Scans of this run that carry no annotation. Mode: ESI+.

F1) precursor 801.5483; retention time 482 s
219.1740 (100), 309.0232 (6), 355.0287 (23), 801.5436 (19)

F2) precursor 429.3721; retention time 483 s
107.0856 (20), 109.1016 (29), 123.0803 (18), 123.1168 (26), 133.1011 (18), 135.1167 (20), 145.1007 (25), 147.1165 (21), 149.0958 (20), 149.1324 (20), 157.1007 (30), 159.1165 (29), 161.1326 (18), 163.1479 (16), 171.1165 (25), 175.1113 (43), 177.1270 (18), 185.1324 (18), 189.1274 (18), 229.1586 (20), 253.1945 (16), 257.1907 (16), 271.2056 (26), 353.3205 (18), 357.3132 (19), 393.3500 (44), 411.3616 (100), 429.3714 (54)

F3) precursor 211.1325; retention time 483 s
101.0600 (61), 105.0702 (32), 107.0859 (8), 113.0598 (100), 119.0857 (24), 119.9571 (5), 121.1013 (9), 123.0806 (5), 125.0597 (12), 129.0547 (12), 131.0852 (5), 133.1011 (93), 142.0771 (5), 147.1165 (41), 149.0596 (5), 151.1117 (19), 157.1008 (32), 165.1268 (17), 175.1115 (60), 193.1218 (41), 211.1330 (10)

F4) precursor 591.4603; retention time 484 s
107.0858 (3), 133.0856 (8), 135.1161 (2), 171.1373 (3), 188.9723 (2), 195.0990 (36), 221.1144 (4), 307.1534 (3), 307.1870 (37), 335.2186 (53), 411.3616 (12), 487.3441 (2), 510.4104 (2), 559.0665 (2), 591.4625 (100)

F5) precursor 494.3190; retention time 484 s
253.0419 (41), 309.1044 (91), 365.1670 (100), 421.2296 (5)

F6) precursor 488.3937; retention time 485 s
109.1014 (17), 127.1117 (83), 327.2524 (100)

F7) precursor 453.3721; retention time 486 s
107.0857 (10), 109.1013 (36), 119.0856 (8), 121.1012 (12), 123.1168 (39), 133.1011 (8), 135.1166 (11), 137.1323 (100), 147.1165 (10), 149.1323 (16), 161.1322 (8), 171.1164 (8), 173.1322 (15), 175.1478 (18), 179.1791 (13), 187.1478 (16), 189.1635 (12), 191.1790 (9), 199.1478 (11), 201.1634 (21), 203.1791 (34), 213.1633 (25), 215.1790 (26), 241.1945 (16), 243.2102 (32), 255.2102 (19), 269.2258 (12), 393.3507 (51)

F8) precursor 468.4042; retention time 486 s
101.0601 (7), 107.0857 (12), 119.0857 (4), 121.0648 (13), 121.1011 (6), 133.1014 (7), 135.1167 (43), 139.0752 (6), 149.1324 (33), 159.1167 (29), 177.1271 (100), 195.1376 (31)

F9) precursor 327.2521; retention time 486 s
109.1014 (39), 127.1118 (100), 327.2525 (18)

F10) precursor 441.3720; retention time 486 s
107.0856 (37), 109.1013 (70), 111.1170 (13), 119.0856 (25), 121.1012 (68), 123.1168 (54), 133.1011 (38), 135.1166 (46), 137.1322 (44), 147.1165 (28), 149.1322 (32), 151.1117 (13), 161.1323 (26), 163.1478 (16), 175.1479 (30), 177.1634 (12), 189.1634 (18), 195.1377 (14), 203.1789 (14), 205.1945 (11), 217.1945 (14), 231.2101 (23), 243.2102 (10), 245.2259 (38), 257.2258 (33), 271.2412 (35), 303.2309 (22), 441.3714 (100)

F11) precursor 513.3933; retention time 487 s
109.1014 (7), 119.0856 (8), 121.1012 (6), 123.1166 (4), 133.1012 (6), 135.1168 (6), 147.1168 (5), 149.1326 (5), 161.1320 (5), 163.1479 (7), 175.1480 (8), 177.1638 (4), 187.1483 (4), 189.1635 (42), 191.1791 (49), 201.1635 (10), 203.1791 (100), 217.1947 (7), 231.2104 (8), 263.2005 (6), 393.3512 (10), 453.3712 (4), 513.3937 (4)

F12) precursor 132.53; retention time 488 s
101.0112 (5), 115.9642 (10), 117.9596 (100), 118.9675 (22)

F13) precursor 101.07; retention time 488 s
101.0713 (100), 101.0793 (32), 101.1074 (4)

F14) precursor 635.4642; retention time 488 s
211.0937 (100), 617.4529 (96), 635.4639 (19)

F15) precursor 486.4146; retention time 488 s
109.1013 (15), 111.1170 (8), 115.0755 (9), 123.1167 (10), 125.0597 (100), 137.1322 (6), 143.0701 (65)

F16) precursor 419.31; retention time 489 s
141.0540 (6), 149.0232 (86), 153.0544 (100)

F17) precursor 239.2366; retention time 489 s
105.0335 (5), 109.1013 (100), 123.1168 (32), 137.1318 (4), 151.1474 (4), 179.1426 (5), 221.1540 (6)

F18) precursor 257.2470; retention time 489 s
103.0755 (100), 107.0857 (10), 109.1013 (21), 111.0808 (7), 117.0909 (39), 121.1013 (11), 123.1171 (9), 125.0953 (8), 131.1066 (7), 135.1169 (16), 139.1115 (5), 145.1223 (9), 149.1325 (9), 159.1375 (5), 163.1476 (5), 201.1843 (7), 233.9000 (7), 257.2448 (40)

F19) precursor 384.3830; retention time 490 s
100.0760 (31), 107.0856 (40), 109.1013 (63), 111.0808 (39), 111.1170 (100), 114.0917 (52), 121.1012 (61), 123.1170 (23), 125.0962 (34), 125.1326 (32), 128.1069 (29), 135.1166 (82), 137.1324 (9), 139.1117 (9), 142.1224 (23), 149.1324 (55), 151.1478 (7), 153.1274 (9), 163.1478 (36), 167.1421 (7), 170.1536 (9), 177.1632 (7), 205.1947 (10), 324.3620 (8), 331.3344 (22), 349.3452 (25), 366.3716 (70), 384.3819 (25)

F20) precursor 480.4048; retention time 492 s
105.0702 (9), 107.0858 (16), 111.0442 (100), 121.1012 (7), 133.1011 (35), 135.1167 (6), 137.0596 (6), 139.0751 (10), 143.0856 (8), 161.0958 (58), 177.0908 (41), 179.1065 (25), 403.3562 (9), 417.3709 (10), 427.3547 (9), 445.3666 (23)

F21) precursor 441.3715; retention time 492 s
107.0858 (32), 109.1014 (82), 111.1171 (13), 119.0855 (28), 121.1013 (65), 123.1170 (55), 133.1010 (34), 135.1167 (49), 137.1323 (44), 147.1168 (24), 149.1323 (28), 159.1166 (12), 161.1326 (24), 163.1477 (13), 175.1481 (33), 177.1633 (11), 189.1631 (23), 203.1796 (19), 205.1950 (15), 231.2102 (21), 245.2261 (41), 256.2132 (12), 257.2255 (27), 271.2414 (29), 285.2567 (12), 303.2310 (24), 317.2475 (15), 441.3723 (100)

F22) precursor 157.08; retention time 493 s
115.9642 (100), 133.9747 (18), 157.0835 (36)

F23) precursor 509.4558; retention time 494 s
105.0702 (36), 107.0859 (42), 109.1013 (100), 111.0805 (19), 111.1171 (64), 119.0858 (50), 121.1012 (54), 123.0806 (12), 123.1168 (61), 125.0958 (9), 133.1010 (66), 135.1164 (34), 137.0961 (18), 137.1318 (39), 147.1166 (60), 149.1326 (33), 151.1117 (23), 161.1320 (51), 163.1479 (27), 165.1277 (18), 175.1479 (27), 179.1429 (10), 189.1634 (17), 193.1578 (9), 245.2254 (31), 263.2364 (21), 447.3452 (20), 491.4424 (10)

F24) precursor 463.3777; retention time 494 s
107.0863 (6), 109.1013 (7), 111.1169 (7), 137.0598 (15), 139.0751 (27), 151.0753 (7), 165.0545 (12), 165.0909 (14), 167.0703 (10), 177.0907 (100), 179.0701 (16), 181.0858 (8), 193.0863 (8), 399.3630 (17), 403.3562 (22), 417.3731 (22), 427.3571 (12), 445.3671 (38)

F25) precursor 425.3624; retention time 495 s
105.0701 (9), 107.0857 (18), 109.0646 (15), 109.1014 (37), 111.1171 (8), 119.0854 (12), 121.1012 (19), 123.1167 (15), 127.0753 (29), 133.1010 (14), 135.1167 (17), 137.1324 (14), 145.1010 (8), 147.1166 (15), 149.1323 (20), 155.0700 (100), 159.1163 (9), 161.1321 (11), 163.1476 (13), 175.1480 (12), 177.1633 (7), 189.1634 (17), 191.1786 (15), 201.1633 (7), 203.1792 (8), 215.1787 (11), 217.1943 (10), 407.3684 (13)

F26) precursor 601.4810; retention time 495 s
303.2283 (5), 317.1717 (100), 321.2393 (73), 396.3692 (5)

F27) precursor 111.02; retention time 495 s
102.9565 (94), 106.0146 (100)

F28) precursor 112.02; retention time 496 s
100.9573 (100), 104.9522 (63)

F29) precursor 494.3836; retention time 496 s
105.0337 (35), 149.0595 (8), 163.0751 (95), 297.2782 (100), 309.1043 (7), 311.2937 (8), 365.1669 (9)

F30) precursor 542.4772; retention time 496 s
109.1014 (9), 121.1012 (9), 123.1169 (8), 135.1167 (9), 137.1321 (4), 141.1271 (14), 149.1323 (4), 153.1272 (13), 169.1219 (5), 169.1583 (10), 183.1377 (100), 227.2001 (5), 233.2259 (7), 243.2109 (6), 251.2365 (30), 261.2210 (13), 279.2313 (57)

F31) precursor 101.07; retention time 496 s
101.0350 (6), 101.0713 (100), 101.0792 (28), 101.1077 (5), 101.1154 (1)

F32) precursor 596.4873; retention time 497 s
101.0600 (5), 105.0701 (5), 109.1012 (6), 111.0807 (5), 121.1013 (6), 125.0597 (6), 125.0960 (16), 133.1010 (14), 135.0801 (8), 139.0755 (8), 139.1118 (10), 145.1012 (8), 149.0958 (20), 151.0752 (15), 151.1114 (27), 153.0908 (24), 159.1171 (5), 165.0907 (19), 167.1063 (54), 169.0854 (15), 177.0907 (16), 183.1012 (37), 195.1013 (100), 213.1116 (10), 241.1584 (6), 259.1689 (16), 277.1788 (19), 295.1893 (6)

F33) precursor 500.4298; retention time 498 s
109.1013 (16), 111.1170 (10), 115.0756 (9), 123.1168 (7), 125.0597 (100), 137.1324 (5), 143.0701 (60)

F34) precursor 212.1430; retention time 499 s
119.0598 (3), 120.0111 (2), 120.0808 (30), 181.1005 (34), 197.1318 (3), 212.1429 (100)

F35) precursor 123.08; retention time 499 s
108.0683 (3), 123.0799 (100)

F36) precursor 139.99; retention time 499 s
116.9720 (100), 122.0712 (12)

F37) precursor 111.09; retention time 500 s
102.9565 (3), 111.0918 (100)

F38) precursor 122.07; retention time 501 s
103.9554 (4), 105.0452 (1), 122.0713 (100)

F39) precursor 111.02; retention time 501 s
102.9568 (100)

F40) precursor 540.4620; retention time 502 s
101.0600 (55), 105.0700 (15), 107.0856 (6), 113.0598 (49), 119.0856 (9), 125.0599 (6), 129.0545 (28), 133.1011 (71), 147.1165 (29), 151.1118 (21), 157.1010 (23), 165.1272 (20), 175.1116 (100), 193.1222 (97), 211.1326 (48), 227.2000 (5), 238.2530 (15), 250.2525 (47), 264.2677 (6), 268.2629 (5), 447.3468 (6)

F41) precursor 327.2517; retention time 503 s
109.1015 (50), 127.1118 (100), 327.2516 (23)

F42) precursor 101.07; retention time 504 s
101.0350 (32), 101.0713 (100), 101.0793 (22), 101.1077 (22)

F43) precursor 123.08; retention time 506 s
118.4894 (3), 123.0795 (100)

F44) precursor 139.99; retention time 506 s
116.9720 (100), 122.0713 (33), 123.0917 (5)

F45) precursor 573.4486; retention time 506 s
261.1456 (100), 289.1768 (8), 317.2080 (34), 573.4434 (53)

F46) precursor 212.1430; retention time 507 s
120.0811 (25), 166.0774 (2), 181.1008 (29), 197.1325 (2), 212.1431 (100)

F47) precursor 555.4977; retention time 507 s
105.0703 (20), 107.0857 (37), 109.1014 (76), 111.1171 (58), 119.0857 (31), 121.1012 (32), 123.1169 (66), 125.1327 (21), 133.1012 (50), 135.1167 (35), 137.0960 (22), 137.1325 (25), 141.1273 (73), 147.1166 (51), 149.1324 (29), 151.1113 (28), 161.1323 (49), 163.1479 (26), 165.1273 (22), 175.1479 (34), 179.1429 (23), 189.1632 (27), 193.1583 (20), 245.2258 (100), 253.2521 (28), 263.2368 (57), 281.2468 (21), 299.2564 (18)

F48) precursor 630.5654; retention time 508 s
107.0858 (4), 109.1014 (14), 119.0857 (4), 121.1015 (8), 123.1168 (8), 133.1012 (6), 135.1167 (6), 149.1324 (5), 151.0967 (7), 161.1323 (4), 245.2262 (13), 263.2361 (5), 307.2625 (100), 309.2784 (14), 335.2568 (6)

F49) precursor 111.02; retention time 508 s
102.9564 (100)

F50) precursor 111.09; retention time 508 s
110.0715 (4), 111.0442 (2), 111.0564 (2), 111.0675 (3), 111.0919 (100)

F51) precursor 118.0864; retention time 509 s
100.1124 (17), 118.0863 (100)

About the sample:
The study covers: Homo sapiens, Felis catus
Acquired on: qExactive
Study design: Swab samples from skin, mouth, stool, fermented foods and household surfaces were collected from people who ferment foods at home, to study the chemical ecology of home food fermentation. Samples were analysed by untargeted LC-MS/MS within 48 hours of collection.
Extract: 70% methanol swab extract
Method: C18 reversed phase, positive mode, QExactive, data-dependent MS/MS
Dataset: Fermentation Festival Samples GNPS
Keywords: Fermentation
MassIVE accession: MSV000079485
